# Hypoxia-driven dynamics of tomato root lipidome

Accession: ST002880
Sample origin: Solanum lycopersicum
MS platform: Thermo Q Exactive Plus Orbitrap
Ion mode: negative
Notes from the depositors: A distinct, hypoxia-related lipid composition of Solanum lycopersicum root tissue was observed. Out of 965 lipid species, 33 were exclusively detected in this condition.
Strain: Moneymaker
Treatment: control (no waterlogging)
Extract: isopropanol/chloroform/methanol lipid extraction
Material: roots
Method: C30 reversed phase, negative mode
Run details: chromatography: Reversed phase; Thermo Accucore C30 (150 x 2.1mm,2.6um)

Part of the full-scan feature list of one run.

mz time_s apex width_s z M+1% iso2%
322.7978 562 7.4e4 29 - - -
209.8494 562 5.1e4 24 - - -
818.5545 564 7.8e4 21 1 42 -
324.7949 564 5.3e4 27 - - -
334.8238 564 5.2e4 34 - - -
112.9803 566 1.8e5 50 - - -
112.9977 566 6.4e4 51 - - -
789.4800 567 4.4e5 13 1 46 -
669.4588 569 1.6e5 14 1 46 -
338.8577 569 6.5e4 37 - - -
608.3938 570 1.8e5 13 1 29 -
816.5402 570 1.2e5 14 1 40 -
331.8289 570 8.3e4 29 - - -
633.4378 570 6.1e4 18 1 46 -
588.4310 570 5.9e4 14 1 45 -
146.9222 572 3.1e5 46 - - -
808.5140 572 7.3e4 11 1 49 -
144.8659 572 5.4e4 78 - - -
280.8985 572 5.2e4 30 - - -
697.4900 574 2.2e5 13 1 53 12
332.8267 574 1.7e5 29 - - -
842.5556 574 7.5e4 21 - - -
341.3063 575 1.0e5 13 - - -
226.9782 577 4.0e5 56 - - -
115.8802 577 6.1e4 6 - - -
228.9055 577 5.8e4 37 - - -
251.8853 578 5.9e4 40 - - -
113.0229 580 2.6e5 10 - - -
130.9278 580 2.5e5 19 - - -
607.4220 580 2.5e5 8 1 32 -
158.9815 580 8.5e4 6 - - -
115.9160 580 8.1e4 32 - - -
803.4721 580 5.9e4 8 - - -
144.9280 580 5.5e4 29 - - -
176.9124 582 1.3e5 6 - - -
730.5032 582 8.7e4 13 1 47 -
112.9453 583 1.7e5 27 - - -
112.9875 583 1.6e5 83 - - -
765.4719 583 1.4e5 14 1 63 15
158.9092 583 8.3e4 51 - - -
193.9310 585 5.4e4 29 - - -
762.4720 586 1.4e5 14 1 54 -
115.9153 586 1.0e5 51 - - -
803.1974 588 3.4e5 8 - - -
804.1983 588 2.8e5 10 - - -
796.5141 588 1.9e5 21 1 48 -
655.4793 588 8.5e4 11 - - -
165.0399 588 6.4e4 21 - - -
806.1969 590 1.2e5 10 1 53 -
728.4880 590 8.0e4 16 1 52 -
683.4746 591 3.8e5 13 1 36 10
619.4220 591 3.3e5 13 1 37 -
112.9459 591 1.5e5 21 - - -
115.8798 591 9.0e4 16 - - -
158.9110 591 7.4e4 16 - - -
776.4878 591 5.7e4 13 - - -
116.8868 591 5.2e4 27 - - -
130.9278 594 2.5e5 19 - - -
115.9604 596 1.0e5 14 - - -
829.4879 596 1.0e5 6 1 47 -
116.9238 596 6.4e4 24 - - -
805.1963 598 2.0e5 18 - - -
239.0596 598 1.1e5 18 - - -
871.1845 598 7.9e4 8 1 76 54
859.4830 598 7.0e4 10 1 46 -
329.9018 598 5.6e4 35 - - -
173.9254 599 2.1e5 83 - - -
633.4378 599 1.2e5 13 1 40 -
158.9816 599 9.1e4 13 - - -
604.4621 599 5.6e4 14 - - -
100.9246 601 3.8e5 29 - - -
115.9595 601 1.1e5 8 - - -
590.4469 601 6.3e4 14 - - -
113.0231 602 2.5e5 18 - - -
550.3883 602 1.7e5 14 - - -
159.0398 602 8.5e4 21 - - -
158.8922 602 7.2e4 41 - - -
193.0377 602 6.2e4 107 - - -
116.9678 602 6.1e4 34 - - -
144.9165 602 5.8e4 13 - - -
112.9804 604 1.8e5 54 - - -
332.8267 604 1.3e5 13 - - -
206.8828 604 7.7e4 23 - - -
112.9447 606 1.8e5 11 - - -
551.1990 607 1.8e5 8 1 23 -
638.4409 607 1.6e5 13 1 35 -
597.1891 607 1.4e5 20 - - -
248.9605 607 9.3e4 15 - - -
437.2060 607 7.4e4 26 - - -
551.3917 607 6.1e4 14 - - -
146.9224 609 3.1e5 27 1 8 -
708.4619 609 1.1e5 16 1 40 -
801.4835 610 5.4e4 14 - - -
112.9809 611 1.3e5 8 - - -
669.4955 611 1.0e5 12 1 41 -
840.5406 611 5.6e4 13 1 46 -
839.4989 612 3.2e5 14 1 52 16
112.9977 612 6.7e4 9 - - -
697.4902 615 4.5e5 14 1 44 10
604.4622 615 5.3e4 6 - - -
817.4881 617 2.5e5 16 1 56 17
728.5334 618 5.1e4 12 - - -
109.0664 619 2.5e5 12 - - -
109.1779 619 1.3e5 13 - - -
608.3939 619 8.4e4 11 - - -
384.2629 619 6.9e4 12 - - -
109.0643 619 5.9e4 12 - - -
691.4350 620 1.7e5 31 1 40 -
113.0238 620 9.4e4 15 - - -
387.2906 620 6.0e4 9 - - -
159.0408 620 5.9e4 12 - - -
130.9277 622 1.9e5 8 - - -
112.9976 622 7.5e4 13 - - -
116.9681 623 5.7e4 55 - - -
621.4376 625 4.8e5 14 1 38 9
136.8904 625 3.4e5 10 - - -
134.9206 625 1.6e5 38 - - -
160.9174 625 1.5e5 55 - - -
135.8936 625 1.4e5 10 - - -
333.8560 625 1.2e5 10 - - -
838.4340 625 1.1e5 6 1 42 -
330.8571 625 9.9e4 8 - - -
334.8548 625 9.8e4 16 - - -
115.8795 625 9.2e4 20 - - -
115.9147 625 9.0e4 10 - - -
192.8898 625 8.7e4 14 - - -
116.9237 625 7.8e4 34 - - -
144.9282 625 6.9e4 27 - - -
220.8771 627 3.9e5 14 - - -
219.8783 627 3.7e5 11 - - -
216.8792 627 3.1e5 14 - - -
259.9007 627 2.9e5 10 - - -
224.8799 627 2.7e5 11 - - -
190.8877 627 2.3e5 13 - - -
218.8775 627 2.3e5 13 - - -
221.8784 627 2.3e5 14 - - -
201.8584 627 1.7e5 10 - - -
336.8559 627 1.5e5 11 1 13 35
256.9064 627 1.5e5 10 - - -
188.8870 627 1.5e5 14 - - -
187.8881 627 1.4e5 16 - - -
184.8890 627 1.4e5 13 - - -
780.4824 627 1.1e5 10 1 42 -
186.8873 627 9.1e4 11 - - -
157.9000 627 9.1e4 22 - - -
118.9315 627 8.8e4 54 - - -
260.8992 627 8.4e4 13 - - -
335.8563 627 7.6e4 10 - - -
198.8638 627 7.1e4 11 - - -
212.8492 627 6.4e4 11 - - -
210.8484 627 6.2e4 10 - - -
158.9809 627 6.0e4 15 - - -
132.8990 627 5.7e4 10 - - -
274.8960 627 5.7e4 8 - - -
332.8556 627 5.4e4 13 - - -
206.8503 627 5.3e4 10 - - -
209.8493 627 5.3e4 13 - - -
137.8907 627 5.2e4 8 - - -
806.4983 628 4.0e5 14 1 48 12
189.8883 628 9.4e4 11 - - -
115.9151 628 9.0e4 26 - - -
190.9205 630 5.8e4 53 - - -
146.9222 631 2.9e5 14 - - -
836.5091 631 7.2e4 11 1 49 -
112.9801 633 1.6e5 14 - - -
810.5297 635 3.0e5 11 1 49 14
112.9975 635 8.3e4 21 - - -
158.9683 635 7.6e4 31 - - -
158.8922 635 7.5e4 29 - - -
574.4514 635 7.1e4 11 - - -
591.4304 636 4.1e5 10 1 30 -
597.1890 636 2.1e5 18 1 34 -
158.9815 636 8.1e4 18 - - -
583.1368 636 6.8e4 22 - - -
883.4066 636 6.7e4 13 1 57 -
643.1789 638 2.1e5 29 1 61 20
789.5164 638 1.8e5 13 1 45 -
437.2060 638 1.0e5 18 - - -
127.0388 639 1.2e5 44 - - -
843.5031 639 1.1e5 13 1 44 -
592.3986 639 5.2e4 10 - - -
784.5138 641 9.9e4 10 - - -
711.5059 641 7.9e4 13 1 56 -
134.9265 641 6.7e4 51 - - -
629.1269 641 5.7e4 32 1 56 -
226.9781 644 3.6e5 34 - - -
729.4719 644 1.9e5 11 1 48 -
805.4869 644 1.6e5 10 - - -
128.9273 644 1.4e5 54 - - -
114.9886 644 1.3e5 282 - - -
164.8945 644 7.6e4 53 - - -
206.8827 644 7.1e4 43 - - -
116.9229 644 5.5e4 32 - - -
112.9719 644 5.2e4 18 - - -
101.9323 646 4.9e5 51 - - -
130.9277 646 2.6e5 22 - - -
118.9255 646 2.4e5 38 - - -
112.9803 646 2.1e5 24 - - -
118.9352 646 1.2e5 56 - - -
115.9154 646 1.1e5 38 - - -
101.9400 646 9.9e4 46 - - -
144.9163 646 6.8e4 38 - - -
427.3792 646 5.5e4 10 - - -
341.8574 647 2.1e5 50 - - -
112.9461 647 1.5e5 24 - - -
158.9109 647 6.9e4 11 - - -
144.9587 647 6.8e4 43 - - -
116.8871 647 5.2e4 11 - - -
183.8971 649 6.7e4 51 - - -
203.8831 649 5.6e4 30 - - -
618.4775 651 3.0e5 16 1 36 -
199.8504 651 2.0e5 50 - - -
332.8266 651 1.4e5 26 - - -
159.0408 651 6.3e4 27 - - -
842.5552 651 5.7e4 10 - - -
342.8551 652 2.7e5 43 - - -
322.7978 652 7.1e4 32 - - -
778.5033 654 4.5e5 13 1 45 13
112.9804 654 1.8e5 32 - - -
824.5453 654 1.7e5 11 1 50 -
314.8610 654 5.5e4 34 - - -
121.0282 655 3.0e5 283 - - -
257.9085 655 8.2e4 48 - - -
119.9230 655 6.1e4 37 - - -
228.9055 655 5.3e4 51 - - -
343.8525 657 9.7e4 43 - - -
331.8288 657 6.1e4 30 - - -
144.9281 657 6.1e4 19 - - -
100.9245 659 3.3e5 13 1 9 -
722.4773 659 3.2e5 13 1 48 12
112.9883 659 2.0e5 232 - - -
303.8986 659 1.7e5 50 - - -
112.9447 659 1.7e5 14 - - -
115.8784 659 1.0e5 14 - - -
115.9228 659 9.3e4 48 - - -
158.9087 659 8.0e4 40 - - -
144.8664 659 5.6e4 40 - - -
214.9089 659 5.4e4 51 - - -
114.9327 660 4.3e5 55 - - -
752.5237 660 1.9e5 13 1 42 -
261.9142 660 1.3e5 37 - - -
160.9345 660 1.2e5 50 - - -
146.9266 660 1.2e5 56 - - -
127.0387 660 1.0e5 8 - - -
832.5066 660 8.8e4 10 - - -
340.8597 660 8.3e4 37 - - -
160.9901 660 7.3e4 56 - - -
116.9315 660 6.3e4 55 - - -
160.9729 662 4.6e5 56 - - -
213.9102 662 1.9e5 50 - - -
145.9257 662 1.3e5 53 - - -
102.9306 662 1.3e5 55 - - -
793.5118 662 1.1e5 14 - - -
115.9594 662 1.1e5 37 - - -
957.5795 662 9.7e4 13 1 55 -
158.9675 662 9.6e4 30 - - -
115.9405 662 7.3e4 14 - - -
100.9447 662 5.5e4 35 - - -
717.4717 663 2.2e5 14 1 47 -
115.8798 663 7.8e4 15 - - -
564.4037 663 7.3e4 8 - - -
248.9604 663 6.7e4 24 - - -
100.9246 665 3.5e5 11 - - -
160.9783 665 1.7e5 58 - - -
101.9227 665 1.3e5 56 - - -
115.9236 665 1.1e5 56 - - -
115.9603 665 9.8e4 13 - - -
101.9400 665 9.7e4 10 - - -
158.9814 665 9.0e4 21 - - -
696.4614 665 8.7e4 14 1 36 -
159.0389 665 8.5e4 48 - - -
144.9282 665 6.8e4 11 - - -
116.9237 665 6.6e4 16 - - -
158.9107 665 5.8e4 13 - - -
684.4615 667 4.4e5 14 1 43 10
130.9278 667 2.7e5 10 - - -
744.5275 667 2.0e5 14 1 47 16
526.4479 667 1.5e5 13 1 51 -
456.2190 667 9.3e4 10 - - -
640.4254 667 8.5e4 10 - - -
411.2210 667 7.5e4 8 - - -
742.4752 667 6.0e4 12 - - -
595.4398 667 5.6e4 11 - - -
204.8820 667 5.4e4 45 - - -
794.4972 668 3.2e5 10 1 35 -
115.9154 668 1.1e5 32 - - -
115.9160 668 8.8e4 13 - - -
210.9160 668 8.5e4 54 - - -
161.8930 668 8.3e4 54 - - -
594.4353 668 7.8e4 13 - - -
623.4531 668 7.1e4 10 - - -
158.8922 668 6.6e4 14 - - -
144.9163 668 6.6e4 11 - - -
144.9783 668 5.6e4 53 - - -
176.9124 668 5.5e4 11 - - -
920.5958 670 4.3e5 16 1 53 21
112.9806 670 1.9e5 27 - - -
725.5212 670 7.5e4 13 1 51 -
842.5556 670 6.4e4 8 - - -
115.9249 670 5.4e4 51 - - -
652.4564 672 4.0e5 11 1 28 10
146.9224 672 2.8e5 84 - - -
841.5137 672 2.3e5 13 1 53 15
551.1989 672 1.2e5 18 - - -
776.5535 673 3.6e5 11 1 39 11
741.4717 673 1.3e5 12 - - -
711.4802 673 6.0e4 18 - - -
819.5017 675 1.8e5 6 - - -
973.4744 676 1.1e5 15 - - -
814.5161 677 7.6e4 14 - - -
714.5080 678 6.1e4 11 1 44 -
892.5318 678 5.1e4 14 - - -
788.5359 680 1.4e5 14 - - -
710.4769 680 1.4e5 18 - - -
889.5207 680 6.7e4 10 - - -
764.5231 681 9.0e4 10 1 59 -
809.4983 681 5.2e4 5 - - -
112.9977 682 6.0e4 6 - - -
887.5141 684 3.3e5 12 1 54 -
313.0786 684 1.0e5 6 - - -
165.0399 684 6.3e4 7 - - -
974.4751 684 5.5e4 15 - - -
239.0594 685 2.0e5 7 - - -
223.0279 685 6.8e4 7 - - -
860.5292 685 6.4e4 9 - - -
636.4249 686 8.1e4 10 1 43 -
933.5044 687 2.7e5 7 1 64 28
945.5799 687 5.7e4 8 1 47 -
575.4349 688 5.5e4 15 1 43 -
789.5154 691 1.5e5 9 1 54 -
798.5298 691 1.4e5 9 1 47 -
113.0230 694 2.1e5 38 - - -
770.4982 694 9.2e4 12 1 51 -
176.9124 694 8.0e4 15 - - -
199.8504 694 7.1e4 13 - - -
908.4379 694 6.7e4 6 - - -
740.5246 694 6.2e4 11 1 46 -
115.9589 694 6.2e4 11 - - -
158.9677 694 6.0e4 22 - - -
340.8598 694 5.6e4 16 - - -
261.9142 694 5.3e4 14 - - -
258.9008 696 3.4e5 11 - - -
231.9314 696 2.3e5 27 - - -
782.4983 696 1.9e5 8 1 42 -
226.9782 696 1.7e5 11 - - -
200.8583 696 1.6e5 11 - - -
112.9805 696 1.5e5 34 - - -
341.8575 696 1.4e5 10 - - -
160.9345 696 8.4e4 13 - - -
332.8267 696 6.8e4 6 - - -
111.0074 696 5.8e4 23 - - -
161.8930 696 5.6e4 16 - - -
133.9224 697 4.2e5 14 - - -
101.9323 697 4.0e5 21 1 5 -
100.9245 697 2.5e5 21 - - -
112.9803 697 2.0e5 19 - - -
112.9450 697 1.8e5 8 - - -
342.8551 697 1.7e5 11 - - -
838.5248 697 1.5e5 8 1 32 -
437.2059 697 1.1e5 11 - - -
739.4562 697 9.6e4 16 1 51 -
180.9727 697 8.9e4 14 - - -
259.9008 697 8.8e4 11 - - -
146.9265 697 8.2e4 16 - - -
303.8987 697 7.9e4 11 - - -
115.9151 697 7.9e4 20 - - -
213.9103 697 6.4e4 21 - - -
158.8921 697 5.5e4 19 - - -
819.5012 699 4.0e5 8 1 46 12
812.5454 699 3.0e5 18 1 55 13
791.5318 699 2.1e5 15 1 53 -
765.5164 699 1.9e5 11 1 41 -
597.1889 699 1.5e5 10 1 43 -
643.1787 699 1.5e5 13 1 59 18
206.9722 699 1.2e5 16 - - -
551.1987 699 8.7e4 11 - - -
561.4197 699 6.4e4 13 - - -
655.4350 699 5.4e4 20 1 40 -
714.5083 701 6.6e4 17 - - -
115.8795 701 5.1e4 19 - - -
113.0240 702 1.0e5 16 - - -
371.2241 702 7.7e4 65 - - -
369.3376 704 2.0e5 12 1 33 -
127.0388 704 1.1e5 42 - - -
885.4217 705 1.1e5 16 1 59 -
836.4179 705 9.5e4 13 - - -
804.4809 707 6.4e4 13 1 37 -
843.4124 709 9.1e4 13 - - -
837.4220 709 7.6e4 10 - - -
884.4231 709 6.8e4 15 - - -
735.8431 709 5.5e4 11 1 51 -
731.4879 713 2.2e5 13 1 49 -
176.9124 713 2.2e5 9 - - -
112.9803 713 1.2e5 34 - - -
479.3744 713 1.2e5 12 1 31 -
829.5134 715 1.9e5 12 1 44 -
728.4876 715 9.2e4 11 1 42 -
115.9146 715 7.1e4 17 - - -
384.2628 717 7.8e4 40 - - -
158.9089 718 9.1e4 13 - - -
